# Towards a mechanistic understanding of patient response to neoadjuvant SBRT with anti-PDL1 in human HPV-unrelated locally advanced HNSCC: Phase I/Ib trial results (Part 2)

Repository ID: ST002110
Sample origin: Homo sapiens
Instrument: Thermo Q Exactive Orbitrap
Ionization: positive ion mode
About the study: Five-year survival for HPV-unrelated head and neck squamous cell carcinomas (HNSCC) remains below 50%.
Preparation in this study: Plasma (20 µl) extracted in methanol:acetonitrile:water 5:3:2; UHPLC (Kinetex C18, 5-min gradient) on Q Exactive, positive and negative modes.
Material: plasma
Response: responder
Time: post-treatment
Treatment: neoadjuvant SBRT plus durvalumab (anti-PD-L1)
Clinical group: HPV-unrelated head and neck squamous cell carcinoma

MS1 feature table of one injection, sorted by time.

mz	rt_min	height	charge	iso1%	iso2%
234.956	1.22	3.3e4	-	-	-
269.902	1.22	3.3e4	-	-	-
188.071	1.22	3.1e4	-	-	-
110.522	1.23	1.1e5	-	-	-
132.035	1.23	7.7e4	-	-	-
96.515	1.23	4.1e4	-	-	-
285.909	1.23	3.9e4	-	-	-
139.087	1.23	3.9e4	-	-	-
172.152	1.23	2.9e4	-	-	-
266.086	1.23	5.7e4	-	-	-
270.899	1.23	5.4e4	-	-	-
144.024	1.23	3.2e4	-	-	-
111.968	1.24	6.6e4	-	-	-
297.897	1.24	4.7e4	-	-	-
180.034	1.24	4.1e4	-	-	-
305.018	1.24	3.5e4	-	-	-
100.014	1.25	1.2e5	-	-	-
198.017	1.25	4.1e4	-	-	-
72.044	1.25	3.5e4	-	-	-
137.964	1.25	3.4e4	-	-	-
114.967	1.25	2.7e4	-	-	-
133.930	1.25	1.5e5	-	-	-
78.999	1.25	6.6e4	-	-	-
107.019	1.25	3.7e4	-	-	-
205.045	1.25	3.1e4	-	-	-
177.952	1.26	4.1e5	-	-	-
176.953	1.26	3.8e5	-	-	-
163.965	1.26	1.5e5	-	-	-
178.949	1.26	1.4e5	-	-	-
113.071	1.26	1.4e5	-	-	-
199.029	1.26	1.1e5	-	-	-
290.886	1.26	6.5e4	-	-	-
371.020	1.26	4.2e4	-	-	-
155.070	1.26	3.2e4	-	-	-
130.008	1.26	3.0e5	-	-	-
152.939	1.26	2.5e5	-	-	-
132.957	1.26	2.3e5	-	-	-
151.035	1.26	1.7e5	-	-	-
151.941	1.26	1.5e5	-	-	-
127.972	1.26	7.1e4	-	-	-
127.075	1.26	5.8e4	-	-	-
298.895	1.26	5.8e4	-	-	-
157.974	1.26	4.5e4	-	-	-
160.986	1.26	4.4e4	-	-	-
326.880	1.26	3.1e4	-	-	-
136.062	1.26	3.1e4	-	-	-
190.050	1.26	3.1e4	-	-	-
241.216	1.26	2.7e4	-	-	-
120.024	1.27	2.8e5	-	-	-
148.019	1.27	1.7e5	-	-	-
98.014	1.27	1.2e5	-	-	-
335.908	1.27	5.0e4	-	-	-
344.014	1.27	4.6e4	-	-	-
187.126	1.27	4.0e4	-	-	-
169.086	1.27	3.9e4	-	-	-
228.232	1.27	3.8e4	-	-	-
237.945	1.27	3.7e4	-	-	-
132.048	1.27	3.3e4	-	-	-
103.956	1.27	3.2e4	-	-	-
289.889	1.27	3.1e4	-	-	-
138.980	1.28	4.6e4	-	-	-
77.999	1.29	3.6e4	-	-	-
237.020	1.29	3.2e4	-	-	-
99.080	1.29	2.6e4	-	-	-
88.503	1.29	1.0e5	-	-	-
70.029	1.29	5.2e4	-	-	-
179.093	1.29	3.9e4	-	-	-
169.997	1.29	3.5e4	-	-	-
113.518	1.29	2.9e4	-	-	-
135.970	1.30	9.2e4	-	-	-
140.082	1.30	4.8e4	-	-	-
303.921	1.30	4.8e4	-	-	-
142.967	1.30	4.4e4	-	-	-
177.956	1.30	3.2e4	-	-	-
326.937	1.30	3.0e4	-	-	-
435.900	1.30	2.9e4	-	-	-
69.994	1.30	2.9e4	-	-	-
132.065	1.30	2.8e4	-	-	-
153.127	1.30	2.6e4	-	-	-
307.083	1.30	2.6e4	-	-	-
85.028	1.30	2.5e4	-	-	-
163.970	1.31	4.1e4	-	-	-
173.984	1.31	3.8e4	-	-	-
213.185	1.31	3.4e4	-	-	-
241.216	1.31	3.2e4	-	-	-
235.169	1.31	3.1e4	-	-	-
159.006	1.31	3.1e4	-	-	-
114.967	1.31	2.9e4	-	-	-
98.955	1.31	2.9e4	-	-	-
143.959	1.32	3.6e5	-	-	-
75.055	1.32	2.6e5	-	-	-
131.082	1.32	1.6e5	-	-	-
112.520	1.32	1.5e5	-	-	-
149.953	1.32	1.5e5	-	-	-
101.509	1.32	1.4e5	-	-	-
145.954	1.32	1.4e5	-	-	-
176.013	1.32	1.2e5	-	-	-
98.071	1.32	9.1e4	-	-	-
151.950	1.32	8.4e4	-	-	-
103.087	1.32	8.1e4	-	-	-
119.081	1.32	7.6e4	-	-	-
181.993	1.32	7.5e4	-	-	-
99.014	1.32	6.9e4	-	-	-
111.092	1.32	5.9e4	-	-	-
311.895	1.32	5.3e4	-	-	-
128.118	1.32	5.2e4	-	-	-
118.050	1.32	4.3e4	-	-	-
86.084	1.32	3.9e4	-	-	-
124.039	1.32	3.2e4	-	-	-
223.096	1.32	3.2e4	-	-	-
108.517	1.32	3.5e5	-	-	-
118.967	1.32	2.0e5	-	-	-
130.966	1.32	1.4e5	-	-	-
101.012	1.32	6.9e4	-	-	-
180.950	1.32	5.1e4	-	-	-
211.136	1.32	4.4e4	-	-	-
153.938	1.34	3.2e4	-	-	-
122.547	1.35	9.1e4	-	-	-
100.039	1.35	6.3e4	-	-	-
153.949	1.35	6.2e4	-	-	-
195.088	1.35	3.4e4	-	-	-
137.964	1.35	3.1e4	-	-	-
193.999	1.35	2.8e4	-	-	-
192.976	1.35	1.5e5	-	-	-
194.975	1.35	1.1e5	-	-	-
171.959	1.35	5.1e4	-	-	-
128.019	1.35	4.8e4	-	-	-
114.972	1.35	4.0e4	-	-	-
139.112	1.35	3.2e4	-	-	-
133.097	1.35	2.9e4	-	-	-
171.138	1.35	2.6e4	-	-	-
116.972	1.36	4.3e5	-	-	-
117.970	1.36	4.1e5	-	-	-
161.970	1.36	3.4e5	-	-	-
126.103	1.36	1.1e5	-	-	-
116.966	1.36	8.4e4	-	-	-
129.066	1.36	4.5e4	-	-	-
199.169	1.37	3.8e4	-	-	-
126.055	1.37	2.8e4	-	-	-
157.122	1.37	2.7e4	-	-	-
99.014	1.38	6.6e4	-	-	-
167.963	1.38	6.2e4	-	-	-
169.960	1.38	4.0e4	-	-	-
88.039	1.38	9.5e4	-	-	-
106.094	1.40	3.5e4	-	-	-
97.040	1.40	3.2e4	-	-	-
114.967	1.40	2.9e4	-	-	-
190.979	1.40	3.0e5	-	-	-
190.993	1.40	1.8e5	-	-	-
138.986	1.40	1.4e5	-	-	-
99.044	1.40	1.2e5	-	-	-
143.997	1.40	9.1e4	-	-	-
118.978	1.40	8.2e4	-	-	-
354.034	1.40	5.7e4	-	-	-
353.037	1.40	4.9e4	-	-	-
72.044	1.40	3.4e4	-	-	-
202.996	1.40	3.0e4	-	-	-
187.981	1.40	2.7e4	-	-	-
162.998	1.41	3.0e5	-	-	-
133.975	1.41	2.1e5	-	-	-
167.977	1.41	1.4e5	-	-	-
148.977	1.41	1.4e5	-	-	-
100.014	1.41	1.4e5	-	-	-
176.972	1.41	1.2e5	-	-	-
141.979	1.41	9.6e4	-	-	-
97.514	1.41	9.6e4	-	-	-
201.972	1.41	5.4e4	-	-	-
197.992	1.41	3.7e4	-	-	-
354.285	1.41	3.7e4	-	-	-
193.989	1.41	3.5e4	-	-	-
69.994	1.41	3.0e4	-	-	-
153.127	1.41	2.8e4	-	-	-
99.055	1.41	6.9e4	-	-	-
182.948	1.41	4.3e4	-	-	-
333.001	1.41	3.0e4	-	-	-
98.955	1.41	2.6e4	-	-	-
133.530	1.42	5.3e4	-	-	-
124.097	1.42	4.4e4	-	-	-
146.063	1.42	4.2e4	-	-	-
249.943	1.42	3.5e4	-	-	-
177.956	1.42	2.9e4	-	-	-
103.956	1.42	2.9e4	-	-	-
125.107	1.44	1.7e5	-	-	-
533.937	1.44	1.2e5	-	-	-
155.994	1.44	6.0e4	-	-	-
125.096	1.44	4.1e4	-	-	-
187.931	1.44	3.9e4	-	-	-
321.884	1.44	3.9e4	-	-	-
169.086	1.44	3.9e4	-	-	-
195.962	1.44	3.8e4	-	-	-
237.945	1.44	3.5e4	-	-	-
189.980	1.44	3.5e4	-	-	-
175.985	1.44	3.0e4	-	-	-
169.997	1.44	3.0e4	-	-	-
241.216	1.44	2.7e4	-	-	-
131.974	1.45	2.8e5	-	-	-
149.940	1.45	8.6e4	-	-	-
158.972	1.45	8.1e4	-	-	-
115.954	1.45	7.4e4	-	-	-
293.884	1.45	6.5e4	-	-	-
138.055	1.45	5.6e4	-	-	-
204.989	1.45	5.0e4	-	-	-
127.123	1.45	4.6e4	-	-	-
141.102	1.45	4.0e4	-	-	-
170.949	1.45	4.0e4	-	-	-
310.898	1.45	3.5e4	-	-	-
230.070	1.45	3.4e4	-	-	-
139.112	1.45	2.9e4	-	-	-
124.039	1.45	2.8e4	-	-	-
221.060	1.45	6.0e4	-	-	-
92.071	1.45	3.9e4	-	-	-
118.050	1.45	3.8e4	-	-	-
135.926	1.45	3.7e4	-	-	-
252.943	1.45	3.1e4	-	-	-
294.883	1.45	3.0e4	-	-	-
195.088	1.47	3.5e4	-	-	-
201.955	1.47	3.2e4	-	-	-
79.021	1.48	4.9e5	-	-	-
145.134	1.48	7.6e4	-	-	-
162.149	1.48	7.3e4	-	-	-
189.959	1.48	6.9e4	-	-	-
117.102	1.48	6.0e4	-	-	-
148.097	1.48	5.7e4	-	-	-
160.133	1.48	5.3e4	-	-	-
168.123	1.48	4.3e4	-	-	-
120.102	1.48	4.3e4	-	-	-
124.978	1.48	3.9e4	-	-	-
159.113	1.48	3.6e4	-	-	-
102.508	1.48	3.3e4	-	-	-
189.043	1.48	2.8e4	-	-	-
104.107	1.48	2.9e5	-	-	-
209.092	1.48	9.4e4	-	-	-
144.138	1.48	8.5e4	-	-	-
99.014	1.48	8.1e4	-	-	-
176.128	1.48	3.8e4	-	-	-
103.054	1.48	3.6e4	-	-	-
112.076	1.48	2.7e4	-	-	-
181.033	1.49	3.9e4	-	-	-
657.818	1.49	2.6e4	-	-	-
99.014	1.50	7.3e4	-	-	-
73.065	1.50	3.7e4	-	-	-
241.216	1.50	3.5e4	-	-	-
196.988	1.50	3.3e4	-	-	-
132.048	1.50	3.3e4	-	-	-
228.232	1.50	3.3e4	-	-	-
176.983	1.50	2.9e4	-	-	-
210.024	1.50	1.3e5	-	-	-
101.011	1.50	5.8e4	-	-	-
183.102	1.50	3.9e4	-	-	-
127.039	1.50	3.5e4	-	-	-
117.965	1.50	3.2e4	-	-	-
172.133	1.50	2.8e4	-	-	-
180.034	1.51	3.9e4	-	-	-
197.001	1.51	3.8e4	-	-	-
250.075	1.51	3.7e4	-	-	-
130.123	1.51	3.6e4	-	-	-
227.200	1.51	2.9e4	-	-	-
201.976	1.51	4.8e4	-	-	-
235.169	1.52	3.3e4	-	-	-
118.065	1.52	3.3e4	-	-	-
236.039	1.53	1.2e5	-	-	-
208.045	1.53	1.0e5	-	-	-
157.086	1.53	4.4e4	-	-	-
193.989	1.53	3.9e4	-	-	-
151.950	1.53	4.8e4	-	-	-
328.983	1.53	3.7e4	-	-	-
171.138	1.53	3.6e4	-	-	-
199.180	1.53	3.0e4	-	-	-
185.115	1.53	3.0e4	-	-	-
779.856	1.54	1.6e5	1	22	-
350.029	1.54	6.6e4	-	-	-
293.910	1.54	4.9e4	-	-	-
285.908	1.54	3.1e4	-	-	-
132.066	1.54	3.1e4	-	-	-
187.981	1.54	3.0e4	-	-	-
229.055	1.54	7.2e4	-	-	-
376.878	1.54	5.4e4	-	-	-
147.065	1.54	3.8e4	-	-	-
138.480	1.54	3.6e4	-	-	-
99.080	1.54	3.6e4	-	-	-
81.521	1.54	3.3e4	-	-	-
101.096	1.54	3.3e4	-	-	-
351.012	1.54	3.0e4	-	-	-
224.076	1.55	3.9e5	-	-	-
252.071	1.55	3.2e5	-	-	-
122.035	1.55	7.1e4	-	-	-
101.011	1.55	6.2e4	-	-	-
143.931	1.55	4.7e4	-	-	-
222.081	1.55	4.3e4	-	-	-
195.088	1.55	3.4e4	-	-	-
75.935	1.55	3.0e4	-	-	-
159.969	1.55	3.4e5	-	-	-
205.016	1.55	1.1e5	-	-	-
241.040	1.55	6.7e4	-	-	-
127.075	1.55	6.2e4	-	-	-
138.980	1.55	3.9e4	-	-	-
747.699	1.55	3.6e4	-	-	-
250.091	1.55	3.5e4	-	-	-
88.004	1.55	3.3e4	-	-	-
123.044	1.56	4.6e4	-	-	-
139.112	1.56	3.2e4	-	-	-
97.040	1.56	2.9e4	-	-	-
652.733	1.57	5.7e4	-	-	-
226.073	1.57	3.4e4	-	-	-
122.547	1.57	9.4e4	-	-	-
377.377	1.57	7.6e4	-	-	-
292.913	1.57	7.0e4	-	-	-
255.231	1.57	6.8e4	-	-	-
101.079	1.57	4.3e4	-	-	-
219.019	1.57	3.4e4	-	-	-
537.896	1.57	3.4e4	-	-	-
189.980	1.57	3.2e4	-	-	-
176.128	1.57	2.9e4	-	-	-
362.983	1.58	7.5e4	-	-	-
128.107	1.58	1.2e5	-	-	-
266.086	1.58	5.4e4	-	-	-
237.087	1.58	5.0e4	-	-	-
120.026	1.58	4.8e4	-	-	-
220.051	1.58	4.3e4	-	-	-
99.080	1.58	3.6e4	-	-	-
657.819	1.58	3.4e4	-	-	-
72.044	1.58	3.2e4	-	-	-
488.880	1.59	2.2e5	-	-	-
510.862	1.59	1.1e5	-	-	-
235.071	1.59	6.0e4	-	-	-
99.014	1.59	5.8e4	-	-	-
101.012	1.59	5.4e4	-	-	-
707.670	1.59	4.2e4	-	-	-
128.118	1.59	4.0e4	-	-	-
111.092	1.59	3.9e4	-	-	-
350.965	1.59	3.7e4	-	-	-
132.048	1.59	3.5e4	-	-	-
100.087	1.59	3.2e4	-	-	-
185.154	1.59	3.2e4	-	-	-
159.113	1.59	3.0e4	-	-	-
717.700	1.59	2.8e5	1	28	-
757.728	1.59	4.9e4	-	-	-
758.727	1.59	4.6e4	-	-	-
223.080	1.59	4.2e4	-	-	-
121.035	1.59	3.3e4	-	-	-
731.704	1.59	3.3e4	-	-	-
91.507	1.59	3.3e4	-	-	-
126.055	1.59	3.1e4	-	-	-
187.097	1.59	3.0e4	-	-	-
125.060	1.59	2.8e4	-	-	-
83.085	1.59	2.6e4	-	-	-
716.701	1.60	1.6e5	-	-	-
380.010	1.60	1.6e5	-	-	-
748.698	1.60	8.9e4	-	-	-
714.701	1.60	7.9e4	-	-	-
233.055	1.60	7.6e4	-	-	-
674.834	1.60	6.6e4	-	-	-
674.809	1.60	5.7e4	-	-	-
118.050	1.60	3.5e4	-	-	-
251.074	1.60	3.4e4	-	-	-
101.096	1.60	2.6e4	-	-	-
122.534	1.61	1.3e5	-	-	-
112.520	1.62	1.3e5	-	-	-
238.014	1.62	5.5e4	-	-	-
69.070	1.63	4.0e5	-	-	-
250.038	1.63	1.0e5	-	-	-
103.087	1.63	4.3e4	-	-	-
240.055	1.63	3.9e4	-	-	-
92.071	1.63	3.3e4	-	-	-
163.971	1.63	3.2e4	-	-	-
126.091	1.63	3.0e4	-	-	-
248.042	1.64	2.6e5	-	-	-
207.016	1.64	2.4e5	-	-	-
208.014	1.64	1.7e5	-	-	-
249.040	1.64	1.2e5	-	-	-
209.012	1.64	1.0e5	-	-	-
367.991	1.64	3.6e4	-	-	-
172.152	1.64	3.2e4	-	-	-
250.075	1.64	3.0e4	-	-	-
128.019	1.64	2.8e4	-	-	-
645.818	1.64	2.5e4	-	-	-
245.034	1.64	1.2e5	-	-	-
246.042	1.64	5.2e4	-	-	-
114.055	1.64	4.2e4	-	-	-
240.009	1.64	3.8e4	-	-	-
230.070	1.64	3.8e4	-	-	-
170.949	1.64	3.8e4	-	-	-
229.011	1.64	3.4e4	-	-	-
241.216	1.64	3.2e4	-	-	-
98.096	1.64	2.9e4	-	-	-
157.122	1.64	2.5e4	-	-	-
127.075	1.65	6.3e4	-	-	-
131.041	1.65	4.8e4	-	-	-
195.962	1.65	4.0e4	-	-	-
138.480	1.65	3.2e4	-	-	-
142.549	1.66	5.2e4	-	-	-
96.515	1.66	4.0e4	-	-	-
236.998	1.66	3.3e4	-	-	-
217.160	1.66	3.1e4	-	-	-
201.955	1.66	2.9e4	-	-	-
146.081	1.66	2.8e4	-	-	-
137.079	1.66	2.5e4	-	-	-
124.978	1.66	3.2e4	-	-	-
137.964	1.66	3.0e4	-	-	-
127.039	1.66	3.0e4	-	-	-
